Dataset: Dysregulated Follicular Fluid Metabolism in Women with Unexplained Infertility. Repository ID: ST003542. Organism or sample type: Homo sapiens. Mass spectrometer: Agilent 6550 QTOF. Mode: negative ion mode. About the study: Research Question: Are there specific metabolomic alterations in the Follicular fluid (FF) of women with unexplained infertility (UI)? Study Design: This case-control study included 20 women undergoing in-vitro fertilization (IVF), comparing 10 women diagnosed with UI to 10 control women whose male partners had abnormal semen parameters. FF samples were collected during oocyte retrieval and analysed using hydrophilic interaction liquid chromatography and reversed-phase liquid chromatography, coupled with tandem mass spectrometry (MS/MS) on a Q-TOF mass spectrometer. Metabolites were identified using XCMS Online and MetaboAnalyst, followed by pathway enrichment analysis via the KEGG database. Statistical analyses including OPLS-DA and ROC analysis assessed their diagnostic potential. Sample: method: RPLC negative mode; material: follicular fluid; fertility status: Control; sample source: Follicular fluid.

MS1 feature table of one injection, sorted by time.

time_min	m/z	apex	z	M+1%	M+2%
5.80	450.9918	1.3e3	-	-	-
5.80	274.9884	9.3e2	-	-	-
5.80	451.0296	9.3e2	-	-	-
5.80	159.8732	8.7e2	-	-	-
5.80	168.9440	8.4e2	-	-	-
5.80	146.9806	8.3e2	-	-	-
5.80	314.9119	7.8e2	-	-	-
5.80	208.9985	6.5e2	-	-	-
5.84	265.8425	2.6e3	-	-	-
5.84	295.0414	2.3e3	-	-	-
5.84	179.8359	2.2e3	-	-	-
5.84	300.9878	1.6e3	-	-	-
5.84	282.9757	1.4e3	-	-	-
5.84	443.1416	1.2e3	-	-	-
5.84	634.2675	1.1e3	-	-	-
5.84	368.0566	1.1e3	-	-	-
5.84	181.8332	9.6e2	-	-	-
5.84	484.9981	8.6e2	-	-	-
5.84	491.2470	8.4e2	-	-	-
5.84	270.7931	6.5e2	-	-	-
5.89	385.1579	5.0e3	-	-	-
5.89	177.8391	2.7e3	-	-	-
5.89	225.8392	1.9e3	-	-	-
5.89	334.9899	1.6e3	-	-	-
5.89	378.9876	1.4e3	-	-	-
5.89	310.9832	1.3e3	-	-	-
5.89	430.9941	1.3e3	-	-	-
5.89	520.9897	7.5e2	-	-	-
5.89	365.1000	7.3e2	-	-	-
5.94	381.1750	2.9e3	-	-	-
5.94	352.0781	1.6e3	-	-	-
5.94	394.9853	1.5e3	-	-	-
5.94	278.9790	1.5e3	-	-	-
5.94	240.9831	1.2e3	-	-	-
5.94	467.0001	1.1e3	-	-	-
5.94	339.1723	7.3e2	-	-	-
5.99	286.9864	1.9e3	-	-	-
5.99	157.8577	1.8e3	-	-	-
5.99	372.9890	1.7e3	-	-	-
5.99	446.9942	1.3e3	-	-	-
5.99	168.8309	8.0e2	-	-	-
5.99	172.9531	6.9e2	-	-	-
5.99	439.2397	5.2e2	-	-	-
6.03	383.1780	1.6e3	-	-	-
6.03	269.8314	1.1e3	-	-	-
6.03	301.1137	8.4e2	-	-	-
6.03	327.2021	7.8e2	-	-	-
6.08	453.1220	2.9e3	1	27	37
6.08	308.9867	1.4e3	-	-	-
6.08	511.2091	1.2e3	-	-	-
6.08	233.8564	1.2e3	-	-	-
6.08	312.9132	1.1e3	-	-	-
6.08	143.1027	1.1e3	-	-	-
6.08	297.0404	1.0e3	-	-	-
6.08	134.0693	9.3e2	-	-	-
6.08	234.9917	7.8e2	-	-	-
6.08	193.1541	7.4e2	-	-	-
6.08	253.1325	7.3e2	-	-	-
6.08	273.8230	6.9e2	-	-	-
6.12	267.1152	4.0e3	1	22	-
6.12	329.2250	2.1e3	-	-	-
6.12	399.0564	1.9e3	-	-	-
6.12	161.8393	1.7e3	-	-	-
6.12	431.2111	1.5e3	-	-	-
6.12	190.9894	1.2e3	-	-	-
6.12	407.0616	1.1e3	-	-	-
6.12	215.1591	9.8e2	-	-	-
6.12	231.9879	8.9e2	-	-	-
6.17	525.2083	4.0e3	-	-	-
6.17	547.1898	2.9e3	1	32	55
6.17	379.1118	2.3e3	1	31	-
6.17	277.1732	2.2e3	-	-	-
6.17	354.9872	1.8e3	-	-	-
6.17	223.1277	1.6e3	-	-	-
6.17	296.9838	1.4e3	-	-	-
6.17	194.9821	1.2e3	-	-	-
6.17	169.1178	1.2e3	-	-	-
6.17	560.2687	1.2e3	-	-	-
6.17	468.1870	1.1e3	-	-	-
6.17	255.1541	9.8e2	-	-	-
6.17	417.2049	7.7e2	-	-	-
6.17	353.2266	5.8e2	-	-	-
6.22	392.9819	1.7e3	-	-	-
6.22	326.9868	1.5e3	-	-	-
6.22	395.2347	1.4e3	-	-	-
6.22	279.1526	1.2e3	-	-	-
6.22	262.8492	1.1e3	-	-	-
6.22	283.1846	1.0e3	-	-	-
6.29	618.2715	3.2e3	1	42	-
6.29	365.1359	2.5e3	-	-	-
6.29	385.1969	1.6e3	-	-	-
6.29	386.0074	1.4e3	-	-	-
6.29	312.9932	1.3e3	-	-	-
6.29	420.2118	1.3e3	-	-	-
6.29	581.2467	9.4e2	-	-	-
6.29	525.2604	8.6e2	-	-	-
6.29	321.1413	7.5e2	-	-	-
6.29	463.1507	6.9e2	-	-	-
6.34	497.3249	2.8e3	-	-	-
6.34	492.2497	2.1e3	-	-	-
6.34	527.2136	2.1e3	-	-	-
6.34	286.9822	2.0e3	-	-	-
6.34	434.2261	1.6e3	-	-	-
6.34	403.1558	1.6e3	-	-	-
6.34	444.9926	1.5e3	-	-	-
6.34	268.9829	1.5e3	-	-	-
6.34	490.9972	1.4e3	-	-	-
6.34	266.0967	1.3e3	-	-	-
6.34	135.0403	1.2e3	-	-	-
6.34	264.8468	1.2e3	-	-	-
6.34	366.1867	1.1e3	-	-	-
6.34	405.1562	9.6e2	-	-	-
6.34	463.0760	8.2e2	-	-	-
6.34	552.9955	7.7e2	-	-	-
6.37	497.2572	5.1e3	-	-	-
6.37	304.9787	3.2e3	-	-	-
6.37	481.1531	3.2e3	1	36	-
6.37	562.2812	3.2e3	1	38	-
6.37	483.0593	2.4e3	-	-	-
6.37	395.1967	2.4e3	-	-	-
6.37	141.8645	2.2e3	-	-	-
6.37	499.2593	2.1e3	-	-	-
6.37	400.9905	2.0e3	-	-	-
6.37	302.9836	1.9e3	-	-	-
6.37	474.9915	1.4e3	-	-	-
6.37	269.1259	1.3e3	-	-	-
6.37	471.1491	1.3e3	-	-	-
6.37	256.9797	1.2e3	-	-	-
6.37	164.9893	1.0e3	-	-	-
6.37	375.2080	1.0e3	-	-	-
6.37	492.1867	1.0e3	-	-	-
6.37	152.8783	9.0e2	-	-	-
6.37	529.2222	8.9e2	-	-	-
6.45	239.1579	2.5e3	-	-	-
6.45	344.9846	1.8e3	-	-	-
6.45	332.9837	1.6e3	-	-	-
6.45	294.9849	1.6e3	-	-	-
6.45	452.9961	1.4e3	-	-	-
6.45	270.9741	1.3e3	-	-	-
6.45	230.8751	1.2e3	-	-	-
6.45	483.2666	1.0e3	-	-	-
6.45	405.2192	1.0e3	-	-	-
6.45	473.1434	9.2e2	-	-	-
6.45	210.9879	8.8e2	-	-	-
6.45	206.9826	8.2e2	-	-	-
6.45	448.1625	8.2e2	-	-	-
6.45	110.9055	6.7e2	-	-	-
6.45	401.1494	6.1e2	-	-	-
6.48	350.9886	2.8e3	-	-	-
6.48	435.1366	2.3e3	1	30	-
6.48	326.9819	1.6e3	-	-	-
6.48	497.0040	1.5e3	-	-	-
6.48	477.0468	1.4e3	-	-	-
6.48	493.2465	1.3e3	-	-	-
6.48	198.9897	1.1e3	-	-	-
6.48	343.1845	9.2e2	-	-	-
6.48	234.9886	9.1e2	-	-	-
6.48	549.0036	8.9e2	-	-	-
6.48	429.2548	8.5e2	-	-	-
6.48	465.0471	8.4e2	-	-	-
6.48	174.9945	7.4e2	-	-	-
6.50	300.9862	2.0e3	-	-	-
6.50	464.9983	1.7e3	-	-	-
6.50	498.2626	1.6e3	-	-	-
6.50	483.1531	1.4e3	-	-	-
6.50	441.1955	1.3e3	-	-	-
6.50	642.2699	1.1e3	-	-	-
6.50	270.9926	9.4e2	-	-	-
6.50	757.2927	7.6e2	-	-	-
6.50	417.1540	7.3e2	-	-	-
6.50	594.9722	7.2e2	-	-	-
6.50	775.6648	6.8e2	-	-	-
6.54	485.0674	2.5e3	-	-	-
6.54	450.9914	2.0e3	-	-	-
6.54	407.1309	1.9e3	-	-	-
6.54	565.0017	8.7e2	-	-	-
6.54	188.9916	8.4e2	-	-	-
6.54	461.0711	7.4e2	-	-	-
6.56	302.9788	2.0e3	-	-	-
6.56	248.9866	1.7e3	-	-	-
6.56	171.1341	1.0e3	-	-	-
6.56	241.0040	9.1e2	-	-	-
6.63	483.0640	2.6e3	-	-	-
6.63	166.9879	1.2e3	-	-	-
6.63	445.1771	8.5e2	-	-	-
6.63	255.1917	7.5e2	-	-	-
6.63	651.2809	7.2e2	-	-	-
6.63	593.0001	5.9e2	-	-	-
6.66	244.9791	1.6e3	-	-	-
6.66	525.0028	1.4e3	-	-	-
6.66	409.1299	1.3e3	-	-	-
6.66	238.9858	1.2e3	-	-	-
6.66	238.0838	1.1e3	-	-	-
6.66	355.1570	8.6e2	-	-	-
6.66	553.1373	7.8e2	-	-	-
6.69	411.1757	4.9e3	1	24	-
6.69	448.2965	3.8e3	1	34	-
6.69	487.0755	2.4e3	-	-	-
6.69	450.9969	1.9e3	-	-	-
6.69	272.9859	1.5e3	-	-	-
6.69	523.1984	1.4e3	-	-	-
6.69	561.1702	1.1e3	-	-	-
6.69	755.3427	1.0e3	-	-	-
6.69	325.1935	6.8e2	-	-	-
6.69	264.8839	6.6e2	-	-	-
6.73	459.1921	3.0e3	1	28	-
6.73	447.1547	2.7e3	-	-	-
6.73	233.1480	1.8e3	-	-	-
6.73	541.0129	1.6e3	-	-	-
6.73	737.3242	1.1e3	-	-	-
6.73	761.3198	1.1e3	-	-	-
6.73	759.3056	1.0e3	-	-	-
6.73	212.9892	9.5e2	-	-	-
6.73	609.0213	6.9e2	-	-	-
6.74	489.0829	1.3e3	-	-	-
6.74	194.9850	1.2e3	-	-	-
6.74	149.0562	8.9e2	-	-	-
6.74	440.1279	8.7e2	-	-	-
6.83	485.0761	3.2e3	1	24	-
6.83	370.9929	2.1e3	-	-	-
6.83	481.0614	1.8e3	-	-	-
6.83	344.9904	1.8e3	-	-	-
6.83	296.9890	1.7e3	-	-	-
6.83	409.1618	1.5e3	-	-	-
6.83	495.2463	1.1e3	-	-	-
6.83	407.2357	8.0e2	-	-	-
6.83	325.1404	7.9e2	-	-	-
6.86	376.9857	2.3e3	-	-	-
6.86	220.9802	2.0e3	-	-	-
6.86	424.9848	1.8e3	-	-	-
6.86	335.2145	1.4e3	-	-	-
6.86	459.9965	1.3e3	-	-	-
6.86	471.1421	1.1e3	-	-	-
6.86	739.3381	1.0e3	-	-	-
6.86	586.9927	9.3e2	-	-	-
6.90	241.1735	2.0e3	-	-	-
6.90	545.0170	1.9e3	-	-	-
6.90	347.2024	1.0e3	-	-	-
6.90	266.8819	1.0e3	-	-	-
6.90	208.9970	8.4e2	-	-	-
6.90	463.0877	8.3e2	-	-	-
6.90	529.2613	8.0e2	-	-	-
6.90	333.1987	8.0e2	-	-	-
6.94	244.9813	2.1e3	-	-	-
6.94	208.9792	1.2e3	-	-	-
6.94	479.1601	1.1e3	-	-	-
6.94	143.8830	1.1e3	-	-	-
6.94	522.2469	1.1e3	-	-	-
6.94	239.0799	1.0e3	-	-	-
6.94	196.9963	1.0e3	-	-	-
6.94	665.3003	9.8e2	-	-	-
6.94	246.0871	9.5e2	-	-	-
6.94	443.0996	9.4e2	-	-	-
6.99	372.9882	3.0e3	-	-	-
6.99	277.1373	2.9e3	-	-	-
6.99	226.9893	1.9e3	-	-	-
6.99	377.2458	1.9e3	-	-	-
6.99	567.2240	1.8e3	-	-	-
6.99	234.9937	1.1e3	-	-	-
6.99	212.9925	1.1e3	-	-	-
6.99	461.9935	8.3e2	-	-	-
7.03	397.2082	4.6e3	-	-	-
7.03	569.2357	3.0e3	1	29	37
7.03	318.9850	2.8e3	-	-	-
7.03	292.9788	2.2e3	-	-	-
7.03	499.2721	2.2e3	1	33	-
7.03	162.9940	1.9e3	-	-	-
7.03	246.9890	1.8e3	-	-	-
7.03	288.9889	1.7e3	-	-	-
7.03	495.0034	1.7e3	-	-	-
7.03	409.1590	1.5e3	-	-	-
7.03	327.2100	1.2e3	-	-	-
7.03	200.9928	9.8e2	-	-	-
7.03	600.9961	9.5e2	-	-	-
7.03	473.1504	8.5e2	-	-	-
7.03	569.2970	8.2e2	-	-	-
7.07	370.9861	2.7e3	-	-	-
7.07	286.9840	2.3e3	-	-	-
7.07	353.0409	1.4e3	-	-	-
7.07	250.9891	1.4e3	-	-	-
7.07	440.0140	1.2e3	-	-	-
7.07	164.9878	1.1e3	-	-	-
7.07	154.9227	9.1e2	-	-	-
7.12	649.3524	2.4e3	1	33	-
7.12	166.9892	1.8e3	-	-	-
7.12	103.9161	1.4e3	-	-	-
7.12	597.0059	1.2e3	-	-	-
7.12	528.2513	1.0e3	-	-	-
7.12	379.2408	9.3e2	-	-	-
7.12	287.2160	8.5e2	-	-	-
7.16	713.4596	3.0e3	-	-	-
7.16	346.9859	2.8e3	-	-	-
7.16	481.0005	2.7e3	-	-	-
7.16	205.8334	2.4e3	-	-	-
7.16	214.9913	1.3e3	-	-	-
7.16	613.2207	1.1e3	-	-	-
7.16	525.2082	1.1e3	-	-	-
7.16	383.1469	1.0e3	-	-	-
7.16	473.1582	9.8e2	-	-	-
7.16	159.8516	9.3e2	-	-	-
7.21	336.9851	3.4e3	-	-	-
7.21	164.9218	2.9e3	-	-	-
7.21	326.9846	2.4e3	-	-	-
7.21	246.9925	1.7e3	-	-	-
7.21	294.9907	1.6e3	-	-	-
7.21	514.2740	1.3e3	-	-	-
7.26	977.4285	4.6e3	1	67	24
7.26	158.8415	2.7e3	-	-	-
7.26	267.1889	2.7e3	-	-	-
7.26	565.2918	2.3e3	-	-	-
7.26	306.9846	2.2e3	-	-	-
7.26	174.9507	2.1e3	-	-	-
7.26	194.9833	1.6e3	-	-	-
7.26	258.9881	1.5e3	-	-	-
7.32	394.9869	3.6e3	-	-	-
7.32	356.9858	3.4e3	-	-	-
7.32	322.9881	3.2e3	-	-	-
7.32	388.9876	3.0e3	-	-	-
7.32	422.9921	3.0e3	-	-	-
7.32	366.9844	2.8e3	-	-	-
7.32	385.1896	2.3e3	-	-	-
7.32	494.2733	2.0e3	-	-	-
7.32	224.9901	1.9e3	-	-	-
7.32	268.9878	1.8e3	-	-	-
7.32	146.9831	1.8e3	-	-	-
7.32	583.2444	1.6e3	-	-	-
7.32	557.0061	1.6e3	-	-	-
7.32	327.1562	1.2e3	-	-	-
7.32	215.0264	8.9e2	-	-	-
7.32	223.1635	8.3e2	-	-	-
7.37	354.9825	4.1e3	-	-	-
7.37	304.9820	3.7e3	-	-	-
7.37	443.2474	3.7e3	1	32	54
7.37	479.2470	2.7e3	-	-	-
7.37	278.9840	2.5e3	-	-	-
7.37	488.9969	2.4e3	-	-	-
7.37	170.9830	2.3e3	-	-	-
7.37	312.9892	2.1e3	-	-	-
7.37	182.9823	1.5e3	-	-	-
7.37	199.1639	1.5e3	-	-	-
7.37	196.9801	1.4e3	-	-	-
7.37	975.4151	1.3e3	-	-	-
7.37	456.0026	9.6e2	-	-	-
7.44	374.9835	4.4e3	-	-	-
7.44	407.2698	4.0e3	1	22	-
7.44	342.9815	3.7e3	-	-	-
7.44	348.9841	3.5e3	-	-	-
7.44	420.9894	3.2e3	-	-	-
7.44	330.9861	2.7e3	-	-	-
7.44	501.0014	2.7e3	-	-	-
7.44	520.9985	2.4e3	-	-	-
7.44	310.9849	2.4e3	-	-	-
7.44	284.9882	2.3e3	-	-	-
7.44	154.9876	2.1e3	-	-	-
7.44	596.9981	1.6e3	-	-	-
7.44	256.9850	1.6e3	-	-	-
7.44	188.9914	9.9e2	-	-	-
7.48	469.2914	4.1e3	-	-	-
7.48	316.9801	3.6e3	-	-	-
7.48	406.9858	3.5e3	-	-	-
7.48	302.9830	3.0e3	-	-	-
7.48	364.9868	2.9e3	-	-	-
7.48	424.9910	2.7e3	-	-	-
7.48	468.9979	2.6e3	-	-	-
7.48	292.9818	2.6e3	-	-	-
7.48	332.9868	2.1e3	-	-	-
7.48	276.9858	1.8e3	-	-	-
7.48	274.9873	1.8e3	-	-	-
7.48	471.2887	1.5e3	-	-	-
7.48	505.0794	1.3e3	-	-	-
7.48	189.8645	1.1e3	-	-	-
7.48	212.9881	1.0e3	-	-	-
7.48	297.0372	1.0e3	-	-	-
7.52	368.9849	4.0e3	-	-	-
7.52	382.9917	3.1e3	-	-	-
7.52	328.9818	3.1e3	-	-	-
7.52	290.9828	3.0e3	-	-	-
7.52	298.9864	2.9e3	-	-	-
7.52	280.9832	2.4e3	-	-	-
7.52	320.9850	1.9e3	-	-	-
7.52	509.2560	1.9e3	-	-	-
7.52	613.3439	1.6e3	-	-	-
7.52	285.1978	1.6e3	-	-	-
7.52	283.2573	1.4e3	-	-	-
7.52	625.0112	1.4e3	-	-	-
7.59	432.9895	3.9e3	-	-	-
7.59	462.9955	2.6e3	-	-	-
7.59	350.9914	2.6e3	-	-	-
7.59	268.9826	2.2e3	-	-	-
7.59	566.2142	1.2e3	-	-	-
7.63	358.9853	3.3e3	-	-	-
7.63	417.2890	3.3e3	-	-	-
7.63	338.9877	2.7e3	-	-	-
7.63	300.9889	2.1e3	-	-	-
7.63	308.8327	2.0e3	-	-	-
7.63	603.0065	1.6e3	-	-	-
7.63	168.9866	1.5e3	-	-	-
7.63	479.3270	1.3e3	-	-	-
7.63	261.0095	1.2e3	-	-	-
7.63	472.2851	9.8e2	-	-	-
